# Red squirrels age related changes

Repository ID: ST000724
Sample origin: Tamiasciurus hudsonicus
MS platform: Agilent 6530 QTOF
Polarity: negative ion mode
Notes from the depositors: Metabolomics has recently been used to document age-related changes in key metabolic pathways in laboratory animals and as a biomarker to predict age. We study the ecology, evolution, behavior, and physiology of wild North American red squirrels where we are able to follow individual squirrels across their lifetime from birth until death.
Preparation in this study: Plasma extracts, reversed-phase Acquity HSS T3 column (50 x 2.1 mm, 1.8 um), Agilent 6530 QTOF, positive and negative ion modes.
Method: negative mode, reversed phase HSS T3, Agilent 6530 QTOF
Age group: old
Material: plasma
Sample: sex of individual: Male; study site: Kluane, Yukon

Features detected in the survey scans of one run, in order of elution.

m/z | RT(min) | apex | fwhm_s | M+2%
687.286 | 14.49 | 6.1e3 | 15 | -
515.286 | 14.49 | 5.5e3 | 6 | -
263.068 | 14.49 | 2.4e3 | 7 | -
443.193 | 14.49 | 1.8e3 | 6 | -
507.224 | 14.54 | 6.6e3 | 7 | -
505.207 | 14.54 | 1.7e3 | 7 | -
523.222 | 14.58 | 4.6e3 | 6 | -
377.197 | 14.59 | 6.6e3 | 5 | -
639.338 | 14.59 | 1.9e3 | 4 | 15
539.249 | 14.61 | 4.1e3 | 7 | -
347.185 | 14.61 | 2.7e3 | 7 | -
183.102 | 14.62 | 3.7e3 | 6 | -
273.171 | 14.62 | 2.6e3 | 6 | -
491.228 | 14.62 | 2.2e3 | 5 | -
327.145 | 14.64 | 7.9e3 | 5 | -
229.144 | 14.64 | 6.7e3 | 6 | -
213.113 | 14.64 | 2.4e3 | 5 | -
363.201 | 14.65 | 2.1e3 | 6 | -
275.186 | 14.67 | 3.3e3 | 5 | -
102.956 | 14.69 | 1.7e3 | 88 | -
413.166 | 14.70 | 6.1e3 | 35 | -
527.250 | 14.75 | 5.2e3 | 9 | -
445.191 | 14.76 | 2.8e3 | 17 | -
409.222 | 14.77 | 1.9e3 | 6 | -
387.200 | 14.79 | 2.5e3 | 6 | -
219.847 | 14.79 | 1.9e3 | 86 | -
221.082 | 14.80 | 1.1e4 | 5 | -
387.202 | 14.80 | 2.2e3 | 7 | -
242.945 | 14.80 | 1.6e3 | 9 | -
329.162 | 14.81 | 4.0e3 | 7 | -
215.869 | 14.81 | 2.1e3 | 49 | -
579.243 | 14.84 | 3.4e3 | 5 | -
547.217 | 14.84 | 1.9e3 | 7 | -
441.177 | 14.85 | 2.3e3 | 7 | -
207.051 | 14.86 | 1.7e3 | 122 | -
491.229 | 14.87 | 4.0e3 | 5 | 22
653.355 | 14.89 | 9.7e3 | 5 | 10
514.283 | 14.93 | 7.2e3 | 8 | 12
429.211 | 14.93 | 4.9e3 | 6 | -
259.191 | 14.93 | 2.4e3 | 5 | -
190.928 | 14.94 | 1.9e3 | 97 | -
227.128 | 14.94 | 1.7e3 | 4 | -
349.188 | 14.94 | 8.9e3 | 5 | 6
575.217 | 14.95 | 2.5e3 | 95 | -
528.255 | 14.96 | 1.8e3 | 6 | -
273.170 | 14.97 | 3.3e3 | 5 | -
239.090 | 14.99 | 2.1e3 | 9 | -
387.203 | 15.01 | 6.2e3 | 5 | -
579.243 | 15.03 | 2.1e3 | 8 | -
225.113 | 15.04 | 4.0e3 | 5 | -
203.128 | 15.04 | 2.0e3 | 6 | -
181.124 | 15.04 | 1.7e3 | 5 | -
523.227 | 15.06 | 5.2e3 | 11 | -
251.091 | 15.08 | 6.8e3 | 10 | -
197.118 | 15.08 | 3.2e3 | 5 | -
525.248 | 15.09 | 4.6e3 | 9 | -
237.112 | 15.09 | 2.1e3 | 7 | -
653.354 | 15.09 | 2.0e3 | 5 | -
241.062 | 15.09 | 2.6e3 | 9 | 38
505.208 | 15.10 | 4.4e3 | 6 | -
423.150 | 15.10 | 2.6e3 | 14 | -
343.141 | 15.10 | 1.8e3 | 7 | -
226.144 | 15.12 | 4.0e3 | 6 | -
513.269 | 15.13 | 1.1e4 | 8 | -
433.240 | 15.14 | 2.5e3 | 11 | -
361.201 | 15.14 | 2.3e3 | 5 | -
491.227 | 15.16 | 1.7e3 | 9 | -
273.170 | 15.17 | 3.0e3 | 7 | -
351.216 | 15.17 | 1.8e3 | 5 | -
673.307 | 15.18 | 5.9e3 | 6 | 13
493.244 | 15.19 | 5.0e3 | 6 | -
427.196 | 15.19 | 4.2e3 | 6 | -
401.217 | 15.19 | 2.2e3 | 8 | -
577.231 | 15.19 | 2.1e3 | 113 | -
345.168 | 15.20 | 7.9e3 | 5 | 6
365.123 | 15.20 | 4.1e3 | 9 | -
167.144 | 15.20 | 4.0e3 | 4 | -
325.133 | 15.20 | 3.7e3 | 6 | 27
733.410 | 15.20 | 2.7e3 | 4 | -
539.238 | 15.20 | 2.6e3 | 6 | 48
414.022 | 15.20 | 2.0e3 | 5 | -
364.039 | 15.20 | 1.7e3 | 7 | -
354.009 | 15.21 | 1.0e4 | 5 | -
389.986 | 15.21 | 9.2e3 | 4 | 87
356.008 | 15.21 | 6.7e3 | 5 | 20
160.842 | 15.21 | 6.5e3 | 11 | -
415.197 | 15.21 | 4.7e3 | 5 | 16
167.143 | 15.21 | 4.2e3 | 6 | -
355.016 | 15.21 | 4.2e3 | 5 | -
549.264 | 15.21 | 3.7e3 | 6 | -
393.981 | 15.21 | 2.8e3 | 5 | -
197.808 | 15.21 | 2.2e3 | 4 | -
195.812 | 15.21 | 1.9e3 | 4 | -
355.090 | 15.21 | 1.8e3 | 8 | -
287.103 | 15.22 | 9.9e3 | 6 | 35
359.185 | 15.22 | 5.2e3 | 8 | -
355.014 | 15.22 | 4.1e3 | 7 | -
348.046 | 15.22 | 3.4e3 | 6 | -
543.250 | 15.22 | 3.3e3 | 4 | -
525.249 | 15.22 | 3.1e3 | 5 | -
374.067 | 15.22 | 2.9e3 | 7 | -
329.070 | 15.22 | 2.8e3 | 8 | -
305.160 | 15.22 | 2.7e3 | 5 | -
164.836 | 15.22 | 2.3e3 | 9 | -
483.266 | 15.22 | 1.7e3 | 4 | -
359.102 | 15.23 | 4.7e3 | 7 | -
221.118 | 15.27 | 4.9e3 | 6 | -
187.133 | 15.27 | 3.4e3 | 5 | -
215.869 | 15.29 | 2.2e3 | 47 | -
441.177 | 15.29 | 2.2e3 | 18 | -
193.088 | 15.30 | 2.9e3 | 6 | -
265.852 | 15.30 | 1.8e3 | 33 | -
363.054 | 15.31 | 1.8e3 | 14 | -
291.130 | 15.33 | 4.8e3 | 6 | -
523.229 | 15.34 | 4.5e3 | 5 | -
309.101 | 15.38 | 1.7e3 | 29 | -
397.174 | 15.39 | 1.6e3 | 2 | -
409.223 | 15.44 | 6.3e3 | 5 | -
399.194 | 15.44 | 5.6e3 | 5 | 40
199.133 | 15.44 | 1.8e3 | 7 | -
673.308 | 15.47 | 3.8e3 | 7 | 11
226.145 | 15.47 | 2.1e3 | 6 | -
415.195 | 15.48 | 2.0e3 | 7 | -
269.839 | 15.48 | 1.8e3 | 21 | -
510.251 | 15.49 | 8.8e3 | 9 | -
207.836 | 15.49 | 4.1e3 | 49 | -
689.302 | 15.49 | 3.1e3 | 9 | -
269.140 | 15.51 | 3.5e3 | 5 | -
251.093 | 15.51 | 2.6e3 | 12 | -
134.865 | 15.51 | 1.8e3 | 204 | -
445.192 | 15.52 | 2.2e3 | 20 | -
445.190 | 15.54 | 2.2e3 | 23 | -
215.129 | 15.54 | 1.8e3 | 12 | -
187.133 | 15.54 | 4.6e3 | 6 | -
305.160 | 15.55 | 5.8e3 | 5 | -
293.136 | 15.55 | 2.3e3 | 5 | -
351.088 | 15.57 | 2.4e3 | 6 | -
391.212 | 15.59 | 7.5e3 | 5 | 20
513.270 | 15.60 | 8.7e3 | 11 | -
381.187 | 15.60 | 4.0e3 | 4 | 43
313.122 | 15.60 | 1.9e3 | 4 | -
253.107 | 15.61 | 7.6e3 | 5 | -
329.161 | 15.61 | 5.2e3 | 5 | -
243.077 | 15.62 | 3.7e3 | 6 | -
241.106 | 15.62 | 2.4e3 | 6 | -
229.144 | 15.64 | 7.3e3 | 6 | -
667.332 | 15.64 | 2.4e3 | 8 | 24
359.186 | 15.67 | 3.8e3 | 9 | -
510.242 | 15.68 | 2.4e3 | 6 | -
525.253 | 15.68 | 1.8e3 | 25 | -
227.129 | 15.71 | 6.6e3 | 5 | -
329.166 | 15.71 | 2.5e3 | 3 | -
507.225 | 15.73 | 2.5e3 | 6 | -
425.181 | 15.74 | 2.4e3 | 6 | -
357.156 | 15.74 | 2.8e3 | 6 | -
430.201 | 15.74 | 1.6e3 | 37 | -
358.156 | 15.75 | 2.3e3 | 17 | -
441.177 | 15.76 | 9.2e3 | 6 | 11
673.309 | 15.77 | 1.8e3 | 8 | 28
271.062 | 15.77 | 1.7e3 | 5 | -
673.304 | 15.78 | 1.9e3 | 6 | 26
387.202 | 15.79 | 3.4e3 | 5 | -
257.176 | 15.79 | 8.4e3 | 5 | -
313.119 | 15.79 | 4.4e3 | 5 | -
183.103 | 15.79 | 2.5e3 | 8 | -
527.250 | 15.79 | 2.2e3 | 6 | -
461.238 | 15.79 | 1.9e3 | 5 | -
671.291 | 15.80 | 2.5e3 | 6 | -
415.195 | 15.80 | 2.3e3 | 6 | -
429.197 | 15.83 | 5.9e3 | 44 | -
411.236 | 15.83 | 2.9e3 | 4 | -
309.099 | 15.83 | 2.0e3 | 9 | -
317.161 | 15.84 | 6.1e3 | 5 | -
401.215 | 15.84 | 3.2e3 | 10 | -
493.245 | 15.86 | 2.8e3 | 6 | -
275.093 | 15.89 | 7.3e3 | 5 | -
345.158 | 15.89 | 1.7e3 | 7 | -
272.169 | 15.91 | 3.8e3 | 5 | -
329.180 | 15.91 | 2.2e3 | 5 | -
535.251 | 15.92 | 2.7e3 | 5 | -
209.155 | 15.92 | 1.9e3 | 5 | -
273.077 | 15.94 | 4.7e3 | 5 | -
227.129 | 15.94 | 1.7e3 | 6 | -
309.100 | 15.95 | 1.9e3 | 11 | -
687.287 | 15.96 | 8.4e3 | 10 | -
655.298 | 15.96 | 2.2e3 | 5 | -
242.176 | 15.99 | 8.3e3 | 5 | -
688.291 | 15.99 | 3.4e3 | 11 | -
229.144 | 15.99 | 2.7e3 | 7 | -
423.167 | 15.99 | 2.3e3 | 5 | -
690.316 | 15.99 | 3.7e3 | 28 | -
685.272 | 15.99 | 3.5e3 | 13 | -
563.248 | 15.99 | 1.7e3 | 5 | -
689.300 | 16.00 | 3.3e3 | 8 | -
491.229 | 16.01 | 4.5e3 | 5 | -
349.187 | 16.01 | 2.2e3 | 7 | -
226.145 | 16.03 | 5.7e3 | 5 | -
321.095 | 16.03 | 3.1e3 | 6 | -
533.241 | 16.03 | 3.0e3 | 5 | -
139.113 | 16.04 | 2.9e3 | 5 | -
310.990 | 16.04 | 2.8e3 | 4 | -
243.077 | 16.04 | 1.1e4 | 6 | 33
221.094 | 16.04 | 5.1e3 | 5 | 35
268.041 | 16.04 | 5.0e3 | 5 | -
309.983 | 16.04 | 4.8e3 | 6 | -
330.040 | 16.04 | 1.8e3 | 6 | -
529.263 | 16.04 | 1.6e3 | 5 | -
436.156 | 16.05 | 2.7e3 | 4 | -
270.095 | 16.05 | 1.8e3 | 5 | -
167.107 | 16.06 | 4.9e3 | 5 | -
311.982 | 16.06 | 3.2e3 | 6 | -
397.151 | 16.06 | 2.9e3 | 9 | -
537.268 | 16.06 | 2.0e3 | 4 | -
312.987 | 16.06 | 1.7e3 | 6 | -
227.134 | 16.06 | 1.7e3 | 6 | -
507.225 | 16.07 | 7.2e3 | 6 | -
309.095 | 16.07 | 2.1e3 | 6 | -
275.186 | 16.09 | 3.6e3 | 4 | -
413.214 | 16.10 | 2.2e3 | 5 | -
271.190 | 16.10 | 2.0e3 | 8 | -
387.164 | 16.10 | 2.0e3 | 7 | -
288.620 | 16.13 | 3.2e3 | 74 | -
387.170 | 16.13 | 1.7e3 | 3 | -
401.218 | 16.14 | 2.8e3 | 6 | -
525.242 | 16.14 | 2.1e3 | 7 | -
601.224 | 16.18 | 1.8e3 | 5 | -
555.236 | 16.19 | 2.1e3 | 5 | 31
565.262 | 16.19 | 4.6e3 | 6 | 13
529.299 | 16.19 | 1.9e3 | 5 | -
565.266 | 16.20 | 3.7e3 | 6 | -
134.891 | 16.20 | 1.7e3 | 73 | -
669.279 | 16.23 | 1.7e3 | 6 | -
493.244 | 16.24 | 4.1e3 | 6 | -
507.227 | 16.25 | 5.1e3 | 6 | -
495.259 | 16.27 | 7.6e3 | 6 | -
323.118 | 16.27 | 2.4e3 | 16 | -
309.102 | 16.27 | 1.6e3 | 10 | -
401.217 | 16.29 | 5.6e3 | 6 | -
367.212 | 16.29 | 2.7e3 | 5 | -
219.847 | 16.32 | 2.1e3 | 21 | -
164.926 | 16.32 | 1.8e3 | 84 | -
523.255 | 16.35 | 5.0e3 | 30 | -
527.277 | 16.35 | 2.3e3 | 4 | 44
415.232 | 16.35 | 1.9e3 | 5 | -
559.285 | 16.35 | 1.9e3 | 5 | -
463.254 | 16.36 | 2.0e3 | 6 | -
674.321 | 16.37 | 2.6e3 | 45 | -
775.678 | 16.39 | 4.8e3 | 5 | -
671.292 | 16.39 | 3.0e3 | 9 | -
689.303 | 16.39 | 2.6e3 | 10 | -
335.145 | 16.39 | 2.3e3 | 8 | -
229.144 | 16.39 | 2.2e3 | 6 | -
651.338 | 16.39 | 1.9e3 | 32 | -
491.232 | 16.40 | 5.1e3 | 4 | -
257.176 | 16.40 | 2.0e3 | 6 | -
509.247 | 16.41 | 9.3e3 | 11 | -
219.847 | 16.41 | 2.0e3 | 62 | -
144.923 | 16.41 | 1.9e3 | 77 | -
275.187 | 16.43 | 3.1e3 | 8 | -
265.852 | 16.46 | 1.8e3 | 80 | -
497.275 | 16.48 | 4.9e3 | 8 | 11
493.245 | 16.49 | 1.0e4 | 5 | -
207.836 | 16.50 | 4.3e3 | 81 | -
180.973 | 16.50 | 2.4e3 | 134 | -
496.271 | 16.50 | 3.2e3 | 13 | -
455.229 | 16.51 | 5.3e3 | 5 | 8
653.354 | 16.51 | 2.6e3 | 5 | -
413.217 | 16.54 | 3.6e3 | 14 | -
415.198 | 16.55 | 6.3e3 | 6 | 10
275.181 | 16.58 | 4.5e3 | 7 | -
514.284 | 16.60 | 9.6e3 | 9 | 10
530.278 | 16.60 | 3.9e3 | 9 | 14
331.179 | 16.60 | 3.2e3 | 7 | -
427.196 | 16.61 | 9.3e3 | 4 | -
289.163 | 16.62 | 3.7e3 | 4 | -
431.174 | 16.63 | 2.1e3 | 4 | -
195.138 | 16.64 | 2.1e3 | 6 | -
331.248 | 16.65 | 4.4e3 | 4 | -
579.241 | 16.69 | 2.2e3 | 6 | -
424.051 | 16.69 | 2.1e3 | 5 | -
321.168 | 16.70 | 5.5e3 | 5 | -
347.184 | 16.70 | 2.9e3 | 6 | -
646.323 | 16.70 | 9.6e3 | 5 | 11
229.144 | 16.72 | 6.7e3 | 5 | -
211.134 | 16.72 | 4.4e3 | 5 | -
257.176 | 16.74 | 6.1e3 | 5 | -
495.259 | 16.75 | 7.3e3 | 7 | -
399.231 | 16.75 | 3.3e3 | 5 | -
343.197 | 16.77 | 1.9e3 | 8 | -
241.143 | 16.77 | 1.7e3 | 7 | -
231.160 | 16.78 | 8.3e3 | 5 | -
347.177 | 16.80 | 2.0e3 | 13 | -
637.360 | 16.82 | 1.1e4 | 5 | 9
345.228 | 16.82 | 5.5e3 | 5 | -
174.956 | 16.84 | 6.8e3 | 136 | -
336.658 | 16.85 | 2.0e3 | 63 | -
323.148 | 16.87 | 2.1e3 | 7 | -
669.278 | 16.87 | 1.9e3 | 9 | -
257.175 | 16.88 | 1.1e4 | 5 | 3
507.225 | 16.89 | 4.2e3 | 5 | -
415.224 | 16.89 | 1.9e3 | 4 | -
427.183 | 16.90 | 2.4e3 | 26 | -
333.207 | 16.90 | 3.6e3 | 6 | -
509.255 | 16.91 | 1.1e4 | 6 | -
205.839 | 16.91 | 4.4e3 | 81 | -
257.819 | 16.92 | 3.5e3 | 82 | -
653.354 | 16.92 | 3.2e3 | 5 | 26
498.288 | 16.92 | 3.1e3 | 21 | -
497.274 | 16.94 | 3.0e3 | 7 | -
514.283 | 16.95 | 3.8e3 | 9 | 16
525.269 | 16.96 | 2.5e3 | 15 | -
413.217 | 16.96 | 1.8e3 | 4 | -
413.213 | 16.99 | 1.9e3 | 4 | -
687.358 | 17.00 | 3.4e3 | 4 | -
401.137 | 17.00 | 3.3e3 | 5 | 35
379.154 | 17.00 | 2.9e3 | 6 | -
163.897 | 17.00 | 1.8e3 | 62 | -
217.865 | 17.00 | 1.7e3 | 77 | -
411.166 | 17.00 | 9.4e3 | 5 | -
412.167 | 17.00 | 2.1e3 | 4 | -
231.160 | 17.01 | 9.7e3 | 5 | -
479.153 | 17.01 | 1.9e3 | 5 | -
511.258 | 17.02 | 7.1e3 | 7 | 20
429.209 | 17.02 | 3.0e3 | 11 | -
269.839 | 17.02 | 1.7e3 | 26 | -
255.822 | 17.03 | 3.0e3 | 56 | -
271.835 | 17.03 | 1.7e3 | 25 | -
327.217 | 17.03 | 1.7e3 | 9 | -
329.229 | 17.04 | 6.0e3 | 4 | -
329.176 | 17.04 | 3.8e3 | 4 | -
277.108 | 17.04 | 3.5e3 | 5 | -
347.175 | 17.04 | 2.2e3 | 10 | -
509.272 | 17.06 | 8.3e3 | 27 | -
637.360 | 17.06 | 2.9e3 | 5 | 20
215.869 | 17.06 | 2.2e3 | 83 | -
527.257 | 17.06 | 1.8e3 | 6 | -
407.281 | 17.07 | 5.1e3 | 5 | -
335.220 | 17.08 | 1.8e3 | 5 | -
413.218 | 17.09 | 6.3e3 | 5 | -
405.213 | 17.10 | 3.5e3 | 5 | -
655.304 | 17.10 | 2.2e3 | 7 | 23
239.129 | 17.11 | 8.1e3 | 5 | -
353.195 | 17.11 | 3.6e3 | 5 | -
321.183 | 17.11 | 2.7e3 | 5 | -
655.297 | 17.11 | 2.3e3 | 6 | 21
410.074 | 17.11 | 2.3e3 | 5 | -
303.217 | 17.11 | 1.9e3 | 5 | -
243.077 | 17.12 | 2.3e3 | 9 | -
500.231 | 17.13 | 4.1e3 | 4 | -
493.245 | 17.14 | 1.2e4 | 5 | -
201.149 | 17.14 | 4.6e3 | 5 | -
253.108 | 17.15 | 5.1e3 | 11 | -
507.226 | 17.16 | 4.2e3 | 5 | -
345.208 | 17.16 | 2.1e3 | 5 | -
625.362 | 17.17 | 2.1e3 | 6 | -
229.145 | 17.18 | 2.3e3 | 2 | -
627.373 | 17.20 | 2.5e3 | 5 | -
330.238 | 17.20 | 2.4e3 | 5 | -
331.246 | 17.20 | 3.6e3 | 9 | -
491.229 | 17.20 | 3.4e3 | 5 | -
510.276 | 17.21 | 2.9e3 | 19 | -
402.249 | 17.22 | 4.4e3 | 14 | -
215.163 | 17.22 | 2.1e3 | 6 | -
274.184 | 17.22 | 2.0e3 | 4 | -
228.160 | 17.23 | 5.8e3 | 5 | -
426.068 | 17.23 | 4.4e3 | 4 | 63
391.174 | 17.23 | 2.2e3 | 5 | -
390.091 | 17.23 | 1.7e3 | 4 | -
669.280 | 17.24 | 1.8e3 | 12 | -
496.275 | 17.25 | 3.0e3 | 5 | -
496.270 | 17.25 | 2.6e3 | 26 | -
189.094 | 17.25 | 1.9e3 | 5 | -
671.292 | 17.26 | 3.1e3 | 10 | -
415.232 | 17.27 | 2.5e3 | 10 | -
514.282 | 17.29 | 8.1e3 | 6 | 11
387.169 | 17.29 | 2.7e3 | 5 | -
651.339 | 17.29 | 2.3e3 | 6 | -
477.249 | 17.32 | 7.5e3 | 5 | 16
253.141 | 17.34 | 1.7e3 | 5 | -
213.149 | 17.35 | 8.5e3 | 5 | -
515.263 | 17.35 | 2.3e3 | 5 | -
347.187 | 17.35 | 4.3e3 | 6 | -
255.079 | 17.35 | 1.9e3 | 5 | -
365.167 | 17.36 | 3.5e3 | 6 | -
269.838 | 17.37 | 1.7e3 | 18 | -
495.260 | 17.38 | 3.7e3 | 7 | -
233.862 | 17.38 | 1.7e3 | 23 | -
119.908 | 17.39 | 1.6e3 | 13 | -
349.200 | 17.40 | 2.0e3 | 8 | -
417.213 | 17.41 | 5.8e3 | 7 | -
497.276 | 17.41 | 5.1e3 | 6 | -
102.956 | 17.41 | 1.9e3 | 75 | -
366.172 | 17.41 | 1.9e3 | 6 | -
359.172 | 17.42 | 4.6e3 | 9 | -
298.184 | 17.43 | 7.5e3 | 5 | 6
177.164 | 17.43 | 2.5e3 | 5 | -
334.163 | 17.43 | 2.4e3 | 5 | -
423.168 | 17.43 | 2.0e3 | 14 | -
231.160 | 17.44 | 4.7e3 | 6 | -
676.337 | 17.45 | 2.8e3 | 16 | -
